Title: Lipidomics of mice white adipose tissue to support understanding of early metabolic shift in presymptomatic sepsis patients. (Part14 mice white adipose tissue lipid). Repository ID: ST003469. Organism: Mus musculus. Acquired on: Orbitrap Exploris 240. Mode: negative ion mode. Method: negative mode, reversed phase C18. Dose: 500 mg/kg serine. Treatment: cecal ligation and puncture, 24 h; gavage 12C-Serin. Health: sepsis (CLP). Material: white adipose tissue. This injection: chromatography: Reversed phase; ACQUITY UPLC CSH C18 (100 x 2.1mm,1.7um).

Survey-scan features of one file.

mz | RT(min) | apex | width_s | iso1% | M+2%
1152.019 | 13.09 | 4.7e5 | 3 | 65 | 66
1037.195 | 13.09 | 3.4e5 | 5 | 76 | 68
1057.092 | 13.09 | 2.3e5 | 4 | 82 | -
1170.081 | 13.09 | 1.9e5 | 5 | - | -
1109.119 | 13.09 | 1.5e5 | 3 | - | -
1098.094 | 13.09 | 1.5e5 | 3 | 84 | -
1160.052 | 13.10 | 6.5e5 | 3 | 72 | 92
1090.156 | 13.10 | 4.4e5 | 5 | 59 | 32
1150.021 | 13.10 | 3.2e5 | 4 | 109 | -
1138.065 | 13.10 | 2.2e5 | 5 | 92 | 44
1125.173 | 13.10 | 1.8e5 | 5 | - | -
1024.178 | 13.10 | 1.8e5 | 6 | - | -
1136.067 | 13.10 | 1.6e5 | 5 | 98 | -
1124.170 | 13.10 | 1.4e5 | 5 | - | -
1061.139 | 13.11 | 8.5e5 | 3 | 87 | 98
1088.147 | 13.11 | 5.3e5 | 3 | - | -
1171.085 | 13.11 | 2.3e5 | 5 | 97 | -
1152.188 | 13.11 | 2.1e5 | 5 | - | -
973.189 | 13.11 | 1.5e5 | 6 | - | -
881.140 | 13.12 | 3.3e5 | 5 | - | -
807.102 | 13.12 | 2.7e5 | 5 | - | -
1292.169 | 13.12 | 1.9e5 | 10 | - | -
898.152 | 13.12 | 1.8e5 | 6 | - | -
922.151 | 13.12 | 1.7e5 | 5 | - | -
921.149 | 13.12 | 1.7e5 | 5 | - | -
489.828 | 13.12 | 1.6e5 | 5 | - | -
1041.194 | 13.12 | 1.6e5 | 5 | - | -
756.336 | 13.13 | 6.7e5 | 4 | 46 | -
1231.203 | 13.13 | 6.0e5 | 5 | 62 | 39
1229.204 | 13.13 | 4.4e5 | 6 | 102 | -
956.122 | 13.13 | 2.3e5 | 3 | - | -
698.501 | 13.13 | 1.8e5 | 3 | - | -
1156.193 | 13.13 | 1.8e5 | 4 | - | -
420.841 | 13.13 | 1.6e5 | 4 | - | -
1120.203 | 13.14 | 7.7e5 | 9 | - | -
749.499 | 13.14 | 5.6e5 | 3 | 47 | -
1221.188 | 13.14 | 3.7e5 | 5 | - | -
952.233 | 13.14 | 2.7e5 | 4 | 72 | -
1098.203 | 13.14 | 2.5e5 | 3 | - | -
239.903 | 13.14 | 2.0e5 | 3 | - | -
859.625 | 13.14 | 1.5e5 | 6 | - | -
671.483 | 13.14 | 1.5e5 | 4 | - | -
249.978 | 13.15 | 9.3e5 | 5 | - | -
242.943 | 13.15 | 8.5e5 | 33 | - | -
1235.144 | 13.15 | 8.3e5 | 5 | 111 | -
772.398 | 13.15 | 7.8e5 | 3 | 51 | -
680.515 | 13.15 | 7.6e5 | 3 | - | -
753.473 | 13.15 | 6.6e5 | 5 | 46 | -
311.169 | 13.15 | 6.5e5 | 12 | - | -
1222.187 | 13.15 | 4.7e5 | 4 | - | -
339.200 | 13.15 | 4.6e5 | 15 | 19 | -
491.359 | 13.15 | 4.4e5 | 4 | - | -
1088.217 | 13.15 | 4.2e5 | 3 | - | -
421.226 | 13.15 | 3.5e5 | 3 | - | -
1224.183 | 13.15 | 3.2e5 | 4 | 91 | -
1192.094 | 13.15 | 2.8e5 | 4 | - | -
1026.246 | 13.15 | 2.8e5 | 3 | 91 | -
951.232 | 13.15 | 2.7e5 | 4 | - | -
1219.129 | 13.15 | 2.6e5 | 3 | 66 | -
939.107 | 13.15 | 1.6e5 | 4 | - | -
265.148 | 13.15 | 1.6e5 | 6 | - | -
343.994 | 13.15 | 1.5e5 | 4 | - | -
1179.185 | 13.16 | 1.0e6 | 4 | 40 | -
325.184 | 13.16 | 8.5e5 | 16 | 14 | -
683.172 | 13.16 | 6.5e5 | 3 | 68 | -
1086.219 | 13.16 | 6.1e5 | 3 | - | -
1145.093 | 13.16 | 4.5e5 | 7 | 100 | -
743.139 | 13.16 | 3.1e5 | 3 | - | -
1025.243 | 13.16 | 2.7e5 | 4 | - | -
297.153 | 13.16 | 2.3e5 | 6 | - | -
205.988 | 13.16 | 1.6e5 | 4 | - | -
304.914 | 13.17 | 9.8e5 | 177 | - | -
627.476 | 13.17 | 5.3e5 | 3 | - | -
1174.232 | 13.18 | 8.0e5 | 4 | - | -
803.197 | 13.19 | 8.5e5 | 5 | 45 | 49
1239.142 | 13.19 | 8.3e5 | 7 | 70 | 49
310.931 | 13.19 | 6.2e5 | 11 | - | -
1214.103 | 13.19 | 5.6e5 | 4 | - | -
1216.103 | 13.21 | 1.3e6 | 5 | 63 | 76
203.074 | 13.21 | 1.2e6 | 5 | - | -
1125.268 | 13.21 | 1.1e6 | 4 | 80 | 100
1153.193 | 13.21 | 8.2e5 | 6 | - | -
201.071 | 13.21 | 5.9e5 | 5 | - | -
981.117 | 13.21 | 5.1e5 | 7 | - | -
1205.138 | 13.21 | 4.7e5 | 3 | - | -
378.918 | 13.21 | 4.4e5 | 12 | - | -
982.118 | 13.22 | 9.6e5 | 5 | 63 | -
1194.155 | 13.22 | 7.0e5 | 7 | - | -
1144.159 | 13.22 | 6.7e5 | 6 | 77 | -
879.204 | 13.22 | 4.9e5 | 3 | - | -
877.205 | 13.22 | 4.8e5 | 7 | - | -
227.495 | 13.22 | 4.7e5 | 7 | - | -
508.876 | 13.22 | 4.6e5 | 9 | - | -
1097.206 | 13.22 | 4.4e5 | 8 | - | -
935.112 | 13.23 | 1.1e6 | 7 | 81 | 86
858.621 | 13.23 | 6.8e5 | 7 | - | -
953.122 | 13.24 | 9.0e5 | 10 | 96 | 101
880.529 | 13.24 | 4.0e5 | 5 | - | -
921.150 | 13.25 | 7.7e5 | 3 | - | -
636.557 | 13.25 | 6.4e5 | 3 | - | -
421.227 | 13.25 | 4.5e5 | 3 | - | -
1224.183 | 13.26 | 7.5e5 | 6 | 66 | -
808.442 | 13.26 | 6.1e5 | 2 | - | -
248.960 | 13.26 | 5.2e5 | 4 | - | -
770.570 | 13.26 | 4.7e5 | 5 | - | -
494.105 | 13.26 | 3.6e5 | 4 | - | -
1235.145 | 13.26 | 3.4e5 | 3 | - | -
594.123 | 13.26 | 2.6e5 | 6 | - | -
249.978 | 13.27 | 9.6e5 | 14 | - | -
1221.186 | 13.27 | 8.3e5 | 5 | 114 | -
950.164 | 13.27 | 8.1e5 | 5 | - | -
798.413 | 13.27 | 7.5e5 | 5 | - | -
995.078 | 13.27 | 6.2e5 | 3 | 73 | 76
706.530 | 13.27 | 5.5e5 | 3 | - | -
491.359 | 13.27 | 4.5e5 | 5 | - | -
952.159 | 13.27 | 4.5e5 | 5 | - | -
1040.214 | 13.27 | 3.8e5 | 5 | 81 | -
492.109 | 13.27 | 3.5e5 | 5 | - | -
663.520 | 13.27 | 3.1e5 | 4 | - | -
1159.162 | 13.27 | 2.7e5 | 6 | - | -
372.901 | 13.27 | 2.5e5 | 4 | - | -
205.988 | 13.27 | 1.6e5 | 5 | - | -
788.385 | 13.28 | 9.5e5 | 5 | 43 | 59
949.164 | 13.28 | 7.6e5 | 6 | - | -
778.357 | 13.28 | 6.3e5 | 5 | - | -
1032.155 | 13.28 | 5.8e5 | 7 | - | -
779.488 | 13.28 | 4.1e5 | 3 | 69 | -
440.889 | 13.28 | 3.5e5 | 3 | - | -
782.352 | 13.28 | 2.6e5 | 4 | - | -
1133.135 | 13.28 | 2.2e5 | 4 | - | -
1131.135 | 13.28 | 2.1e5 | 11 | - | -
1071.099 | 13.28 | 1.6e5 | 6 | - | -
780.354 | 13.29 | 6.7e5 | 5 | - | -
221.025 | 13.29 | 3.1e5 | 18 | - | -
1039.212 | 13.29 | 3.0e5 | 6 | - | -
1226.177 | 13.29 | 2.6e5 | 4 | - | -
371.901 | 13.29 | 2.2e5 | 5 | - | -
239.949 | 13.29 | 2.1e5 | 12 | - | -
771.573 | 13.29 | 1.8e5 | 4 | - | -
1289.173 | 13.30 | 7.1e5 | 8 | 107 | -
843.659 | 13.30 | 4.8e5 | 5 | - | -
1057.225 | 13.30 | 2.7e5 | 5 | 94 | -
493.242 | 13.30 | 2.1e5 | 9 | - | -
1043.185 | 13.30 | 2.0e5 | 14 | - | -
1241.156 | 13.30 | 1.9e5 | 5 | - | -
1319.273 | 13.30 | 1.7e5 | 3 | - | -
1045.180 | 13.30 | 1.6e5 | 4 | - | -
1179.126 | 13.31 | 7.5e5 | 5 | - | -
817.644 | 13.31 | 6.7e5 | 5 | 75 | 13
951.162 | 13.31 | 5.1e5 | 7 | - | -
1186.133 | 13.31 | 2.3e5 | 4 | - | -
1203.130 | 13.31 | 2.1e5 | 6 | - | -
1005.168 | 13.32 | 1.1e6 | 4 | 54 | 29
1178.120 | 13.32 | 5.9e5 | 3 | - | -
1032.191 | 13.32 | 5.7e5 | 3 | 61 | -
1212.158 | 13.32 | 3.9e5 | 14 | - | -
1101.095 | 13.32 | 3.6e5 | 3 | - | -
1112.115 | 13.32 | 2.9e5 | 3 | - | -
1133.231 | 13.32 | 1.7e5 | 6 | - | -
1213.156 | 13.34 | 4.8e5 | 15 | - | -
875.685 | 13.34 | 2.5e5 | 3 | - | -
256.955 | 13.34 | 1.6e5 | 10 | - | -
219.845 | 13.35 | 3.0e5 | 17 | - | -
217.865 | 13.35 | 1.5e5 | 5 | - | -
1099.196 | 13.36 | 3.4e5 | 9 | - | -
261.892 | 13.36 | 2.4e5 | 10 | - | -
221.843 | 13.36 | 2.2e5 | 17 | - | -
215.868 | 13.36 | 2.1e5 | 7 | - | -
205.840 | 13.36 | 2.1e5 | 13 | - | -
1233.200 | 13.37 | 7.8e5 | 12 | 41 | -
1181.205 | 13.37 | 4.2e5 | 11 | - | -
1240.167 | 13.37 | 2.8e5 | 18 | 78 | -
1260.136 | 13.37 | 2.3e5 | 10 | - | -
1097.208 | 13.37 | 2.2e5 | 5 | 102 | -
1101.188 | 13.37 | 2.1e5 | 6 | - | -
502.138 | 13.37 | 2.1e5 | 12 | - | -
688.588 | 13.38 | 2.2e5 | 3 | - | -
1310.071 | 13.38 | 2.2e5 | 5 | - | -
207.837 | 13.38 | 2.0e5 | 18 | - | -
939.109 | 13.39 | 3.7e5 | 6 | 60 | -
1211.157 | 13.39 | 3.2e5 | 14 | - | -
817.158 | 13.39 | 2.1e5 | 3 | - | -
1303.041 | 13.39 | 2.0e5 | 13 | - | -
599.528 | 13.39 | 1.5e5 | 6 | - | -
1120.208 | 13.40 | 1.3e6 | 6 | - | -
1170.083 | 13.40 | 7.3e5 | 5 | 114 | 101
1164.216 | 13.40 | 7.2e5 | 3 | 53 | -
609.557 | 13.40 | 5.8e5 | 5 | 46 | -
1262.132 | 13.40 | 3.1e5 | 6 | - | -
1321.099 | 13.40 | 1.9e5 | 4 | - | -
1150.025 | 13.41 | 7.1e5 | 5 | 85 | -
1250.106 | 13.41 | 4.8e5 | 7 | 101 | -
1157.175 | 13.41 | 3.7e5 | 12 | - | -
1182.201 | 13.41 | 2.6e5 | 11 | 73 | 52
1261.136 | 13.41 | 1.9e5 | 8 | - | -
1245.075 | 13.41 | 1.8e5 | 7 | - | -
239.903 | 13.41 | 1.7e5 | 16 | - | -
1208.104 | 13.41 | 1.7e5 | 3 | - | -
1176.104 | 13.41 | 1.6e5 | 5 | - | -
1187.146 | 13.41 | 1.6e5 | 9 | - | -
936.111 | 13.42 | 1.3e6 | 5 | - | -
1241.075 | 13.42 | 3.8e5 | 5 | 118 | -
1117.056 | 13.42 | 3.5e5 | 5 | 51 | 41
846.622 | 13.42 | 3.4e5 | 6 | - | -
1097.157 | 13.42 | 2.7e5 | 3 | 69 | -
1116.058 | 13.42 | 2.3e5 | 5 | - | -
1132.136 | 13.42 | 1.6e5 | 3 | - | -
1152.022 | 13.43 | 9.3e5 | 5 | 79 | 78
778.575 | 13.43 | 6.8e5 | 4 | 54 | -
953.125 | 13.43 | 5.1e5 | 5 | 95 | 109
873.670 | 13.43 | 2.6e5 | 5 | - | -
461.116 | 13.43 | 1.6e5 | 3 | - | -
843.659 | 13.45 | 9.9e5 | 6 | 51 | -
1020.221 | 13.45 | 8.5e5 | 3 | - | -
1019.221 | 13.45 | 7.5e5 | 3 | - | -
802.575 | 13.45 | 4.6e5 | 4 | 78 | -
743.139 | 13.46 | 5.4e5 | 5 | - | -
745.138 | 13.46 | 3.6e5 | 5 | 47 | -
1078.100 | 13.46 | 2.7e5 | 3 | - | -
1215.152 | 13.46 | 2.6e5 | 11 | - | -
911.647 | 13.46 | 2.2e5 | 5 | - | -
1064.247 | 13.46 | 1.9e5 | 3 | - | -
995.259 | 13.47 | 1.1e6 | 3 | 91 | 78
1115.059 | 13.49 | 2.2e5 | 9 | - | -
1002.105 | 13.49 | 1.7e5 | 5 | - | -
1024.177 | 13.50 | 7.0e5 | 5 | - | -
1037.195 | 13.50 | 6.6e5 | 5 | - | -
1101.173 | 13.50 | 5.2e5 | 5 | 63 | 56
1099.098 | 13.50 | 2.7e5 | 5 | - | -
1310.071 | 13.50 | 1.8e5 | 7 | - | -
316.948 | 13.50 | 1.8e5 | 8 | - | -
1152.189 | 13.51 | 1.1e6 | 5 | - | -
1206.099 | 13.51 | 1.1e6 | 3 | 65 | 50
896.155 | 13.51 | 8.5e5 | 3 | - | -
1038.199 | 13.51 | 7.8e5 | 4 | 75 | 47
1204.099 | 13.51 | 7.5e5 | 3 | 102 | -
1215.132 | 13.51 | 7.5e5 | 3 | 98 | 63
1057.089 | 13.51 | 6.0e5 | 3 | 49 | 61
1214.129 | 13.51 | 5.7e5 | 3 | - | -
1056.092 | 13.51 | 4.7e5 | 7 | - | -
1055.092 | 13.51 | 3.8e5 | 5 | - | -
1243.075 | 13.51 | 3.8e5 | 5 | 87 | -
1125.171 | 13.51 | 3.4e5 | 8 | 84 | 79
1187.173 | 13.51 | 2.9e5 | 3 | - | -
1185.185 | 13.51 | 2.7e5 | 3 | - | -
1011.134 | 13.51 | 1.8e5 | 4 | - | -
1139.079 | 13.51 | 1.4e5 | 9 | - | -
1266.228 | 13.52 | 4.1e5 | 5 | 80 | 85
1240.077 | 13.52 | 2.6e5 | 6 | - | -
1304.041 | 13.52 | 1.8e5 | 12 | - | -
461.116 | 13.53 | 3.0e5 | 4 | - | -
1302.042 | 13.53 | 2.4e5 | 11 | - | -
1304.201 | 13.53 | 2.0e5 | 5 | - | -
1030.094 | 13.54 | 1.2e6 | 3 | 72 | -
1312.070 | 13.54 | 3.1e5 | 13 | 101 | 57
1265.231 | 13.54 | 2.6e5 | 6 | - | -
1238.165 | 13.54 | 2.4e5 | 4 | - | -
1311.072 | 13.54 | 1.9e5 | 14 | - | -
576.863 | 13.54 | 1.6e5 | 13 | - | -
833.189 | 13.55 | 6.7e5 | 5 | 79 | 71
595.121 | 13.55 | 6.7e5 | 3 | - | -
1050.151 | 13.55 | 4.4e5 | 3 | 84 | 82
747.137 | 13.55 | 2.5e5 | 3 | - | -
521.083 | 13.55 | 2.5e5 | 3 | - | -
639.128 | 13.55 | 2.1e5 | 3 | - | -
1279.100 | 13.56 | 3.9e5 | 3 | - | -
1277.099 | 13.56 | 2.6e5 | 3 | - | -
225.897 | 13.56 | 1.4e5 | 3 | - | -
1123.141 | 13.58 | 1.0e6 | 3 | - | -
1108.117 | 13.58 | 9.2e5 | 2 | 87 | -
1140.206 | 13.58 | 4.0e5 | 3 | - | -
1041.197 | 13.58 | 3.0e5 | 8 | - | -
796.547 | 13.58 | 2.4e5 | 3 | - | -
728.559 | 13.59 | 1.2e6 | 5 | 56 | -
1154.188 | 13.59 | 1.1e6 | 3 | - | -
1033.185 | 13.59 | 8.6e5 | 3 | - | -
921.150 | 13.59 | 7.9e5 | 3 | 77 | -
949.164 | 13.59 | 5.4e5 | 3 | - | -
1156.185 | 13.59 | 5.2e5 | 10 | - | -
1138.202 | 13.59 | 5.1e5 | 3 | - | -
1071.167 | 13.60 | 7.2e5 | 8 | 105 | 101
203.074 | 13.62 | 9.8e5 | 5 | - | -
1223.182 | 13.62 | 6.7e5 | 3 | - | -
1222.185 | 13.62 | 5.3e5 | 6 | - | -
1099.271 | 13.62 | 4.6e5 | 6 | - | -
1055.620 | 13.62 | 4.4e5 | 5 | - | -
1287.275 | 13.62 | 3.9e5 | 5 | - | -
937.109 | 13.62 | 3.8e5 | 8 | - | -
1131.134 | 13.62 | 3.7e5 | 5 | - | -
877.215 | 13.63 | 9.7e5 | 3 | 84 | -
778.575 | 13.63 | 9.2e5 | 5 | 70 | -
201.071 | 13.63 | 8.1e5 | 5 | - | -
1090.126 | 13.63 | 6.0e5 | 6 | - | -
1324.189 | 13.63 | 4.7e5 | 5 | 105 | -
227.493 | 13.63 | 4.3e5 | 5 | - | -
993.649 | 13.64 | 9.6e5 | 5 | 60 | -
847.646 | 13.64 | 5.8e5 | 6 | 81 | 66
987.632 | 13.64 | 5.2e5 | 4 | - | -
915.631 | 13.64 | 4.3e5 | 5 | - | -
1061.636 | 13.64 | 3.3e5 | 4 | - | -
861.182 | 13.65 | 1.0e6 | 4 | 70 | 70
594.123 | 13.65 | 9.1e5 | 5 | - | -
935.112 | 13.65 | 5.8e5 | 7 | - | -
1133.133 | 13.65 | 4.4e5 | 5 | - | -
1314.157 | 13.65 | 3.5e5 | 3 | - | -
834.190 | 13.65 | 3.3e5 | 3 | - | -
1019.221 | 13.66 | 1.1e6 | 5 | - | -
1021.220 | 13.66 | 8.5e5 | 5 | 71 | -
908.227 | 13.66 | 7.9e5 | 3 | - | -
1290.176 | 13.66 | 5.5e5 | 5 | - | -
639.128 | 13.66 | 4.6e5 | 3 | - | -
967.633 | 13.66 | 4.5e5 | 5 | - | -
890.198 | 13.66 | 3.7e5 | 3 | 62 | -
1097.201 | 13.67 | 1.3e6 | 5 | 99 | -
1153.188 | 13.67 | 1.1e6 | 5 | 91 | 76
1151.188 | 13.67 | 8.4e5 | 5 | - | -
941.204 | 13.67 | 6.2e5 | 5 | 86 | 106
1270.225 | 13.67 | 3.3e5 | 22 | 87 | -
1029.606 | 13.67 | 3.0e5 | 3 | - | -
961.617 | 13.67 | 2.7e5 | 3 | - | -
1379.222 | 13.67 | 2.2e5 | 4 | 76 | -
1212.154 | 13.67 | 1.6e5 | 3 | - | -
657.512 | 13.68 | 4.6e5 | 3 | - | -
729.473 | 13.68 | 2.9e5 | 3 | - | -
823.629 | 13.68 | 2.1e5 | 3 | - | -
210.950 | 13.68 | 1.8e5 | 14 | - | -
1294.165 | 13.68 | 1.7e5 | 4 | - | -
1291.173 | 13.69 | 5.0e5 | 6 | - | -
1228.225 | 13.69 | 4.9e5 | 3 | - | -
1227.226 | 13.69 | 3.8e5 | 5 | - | -
738.369 | 13.69 | 2.6e5 | 3 | - | -
1214.148 | 13.69 | 2.5e5 | 3 | 99 | -
728.340 | 13.71 | 2.7e5 | 3 | - | -
256.955 | 13.71 | 2.0e5 | 14 | - | -
299.002 | 13.71 | 1.6e5 | 6 | - | -
1414.157 | 13.71 | 1.4e5 | 9 | - | -
206.973 | 13.72 | 1.2e6 | 16 | - | -
870.667 | 13.72 | 3.3e5 | 4 | 53 | -
860.638 | 13.72 | 1.8e5 | 5 | 82 | -
751.515 | 13.73 | 3.1e5 | 3 | - | -
372.901 | 13.73 | 1.8e5 | 13 | - | -
1327.104 | 13.73 | 1.7e5 | 4 | - | -
231.932 | 13.73 | 1.6e5 | 14 | - | -
1386.164 | 13.73 | 1.4e5 | 10 | - | -
683.528 | 13.74 | 1.2e6 | 4 | 48 | 15
1101.183 | 13.74 | 1.1e6 | 5 | 60 | 38
764.385 | 13.74 | 7.4e5 | 4 | 48 | 77
1369.150 | 13.74 | 7.1e5 | 5 | - | -
754.356 | 13.74 | 6.7e5 | 4 | 42 | 107
844.651 | 13.74 | 6.1e5 | 4 | 44 | -
774.414 | 13.74 | 3.9e5 | 3 | - | -
682.531 | 13.74 | 3.3e5 | 3 | - | -
754.575 | 13.74 | 2.7e5 | 4 | 55 | -
221.025 | 13.74 | 2.6e5 | 15 | - | -
371.901 | 13.74 | 2.3e5 | 14 | - | -
226.966 | 13.74 | 2.3e5 | 16 | - | -
834.623 | 13.74 | 2.1e5 | 3 | - | -
629.492 | 13.74 | 1.8e5 | 3 | - | -
1146.183 | 13.74 | 1.7e5 | 5 | - | -
215.868 | 13.74 | 1.7e5 | 12 | - | -
239.903 | 13.74 | 1.6e5 | 13 | - | -
1225.183 | 13.74 | 1.5e5 | 5 | - | -
249.978 | 13.75 | 9.4e5 | 15 | - | -
235.926 | 13.75 | 8.0e5 | 16 | - | -
1205.060 | 13.75 | 6.8e5 | 4 | 119 | -
1009.130 | 13.75 | 6.6e5 | 5 | 91 | 100
1253.066 | 13.75 | 6.4e5 | 3 | 65 | 43
1296.111 | 13.75 | 5.9e5 | 4 | 106 | 78
755.489 | 13.75 | 5.0e5 | 4 | 36 | -
1251.066 | 13.75 | 4.3e5 | 5 | 110 | -
1295.110 | 13.75 | 4.2e5 | 4 | - | -
1084.149 | 13.75 | 3.9e5 | 4 | - | -
1326.195 | 13.75 | 3.7e5 | 22 | 117 | 97
491.359 | 13.75 | 3.2e5 | 16 | - | -
1371.147 | 13.75 | 3.2e5 | 7 | 63 | 49
371.066 | 13.75 | 2.8e5 | 6 | - | -
758.353 | 13.75 | 2.5e5 | 3 | - | -
1095.177 | 13.75 | 2.0e5 | 3 | - | -
1085.218 | 13.76 | 3.8e5 | 5 | 100 | 69
1427.118 | 13.76 | 3.8e5 | 8 | 128 | -
1076.116 | 13.76 | 3.2e5 | 3 | - | -
1189.230 | 13.76 | 2.9e5 | 14 | - | -
1338.068 | 13.76 | 2.6e5 | 10 | - | -
850.112 | 13.76 | 1.7e5 | 10 | - | -
1330.187 | 13.76 | 1.6e5 | 10 | - | -
1094.176 | 13.76 | 1.6e5 | 3 | - | -
1339.066 | 13.77 | 3.6e5 | 6 | 51 | 52
1050.150 | 13.77 | 3.6e5 | 5 | 81 | 103
440.888 | 13.77 | 2.4e5 | 11 | - | -
1325.305 | 13.77 | 2.4e5 | 6 | 83 | -
1192.225 | 13.77 | 2.1e5 | 6 | 92 | -
834.189 | 13.77 | 2.0e5 | 3 | - | -
609.557 | 13.77 | 1.8e5 | 16 | - | -
439.888 | 13.77 | 1.6e5 | 12 | - | -
384.935 | 13.77 | 1.4e5 | 12 | - | -
968.229 | 13.78 | 1.2e6 | 3 | 74 | 65
861.183 | 13.78 | 1.0e6 | 4 | 74 | 52
1098.202 | 13.78 | 9.1e5 | 4 | - | -
1145.094 | 13.78 | 8.8e5 | 10 | 100 | -
1149.092 | 13.78 | 3.9e5 | 10 | 77 | 22
